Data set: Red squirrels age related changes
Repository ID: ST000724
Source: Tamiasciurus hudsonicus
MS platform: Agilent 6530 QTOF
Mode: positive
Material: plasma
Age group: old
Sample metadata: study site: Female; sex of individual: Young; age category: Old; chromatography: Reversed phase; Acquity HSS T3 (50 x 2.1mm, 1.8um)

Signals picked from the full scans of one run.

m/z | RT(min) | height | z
323.184 | 16.70 | 5.1e4 | 1
141.959 | 16.95 | 4.4e4 | -
267.158 | 17.09 | 4.5e4 | 1
309.204 | 17.11 | 2.9e4 | 1
325.200 | 17.24 | 7.0e4 | 1
267.196 | 17.24 | 2.5e4 | 1
249.185 | 17.24 | 2.0e4 | 1
285.207 | 17.24 | 1.8e4 | 1
398.243 | 17.45 | 6.8e4 | 1
376.261 | 17.45 | 2.9e4 | 1
300.200 | 17.46 | 6.1e4 | 1
393.287 | 17.46 | 2.1e4 | 1
333.169 | 17.46 | 1.9e4 | 1
311.186 | 17.46 | 1.6e4 | 1
195.102 | 17.53 | 2.8e5 | 1
167.070 | 17.53 | 3.7e4 | 1
311.220 | 17.64 | 1.1e5 | 1
271.228 | 17.64 | 6.2e4 | 1
253.217 | 17.64 | 3.5e4 | 1
529.315 | 18.02 | 6.2e4 | 1
435.290 | 18.02 | 2.2e4 | 1
239.162 | 18.15 | 4.8e4 | 1
337.106 | 18.32 | 4.5e4 | 1
239.163 | 18.34 | 3.0e4 | 1
616.177 | 18.43 | 3.2e4 | 1
538.281 | 18.55 | 2.6e4 | 1
480.279 | 18.55 | 2.1e4 | 1
498.289 | 18.56 | 4.2e4 | 1
357.204 | 18.56 | 2.1e4 | 1
302.216 | 18.60 | 4.3e4 | 1
249.183 | 19.02 | 3.8e4 | 1
191.180 | 19.02 | 1.8e4 | 1
343.296 | 19.21 | 2.6e4 | 1
249.183 | 19.28 | 3.3e4 | 1
191.180 | 19.28 | 1.6e4 | 1
418.317 | 19.44 | 4.3e4 | 1
299.201 | 19.47 | 5.8e4 | 1
529.315 | 19.47 | 1.7e4 | 1
125.987 | 19.62 | 9.3e4 | -
445.332 | 19.69 | 7.1e4 | 1
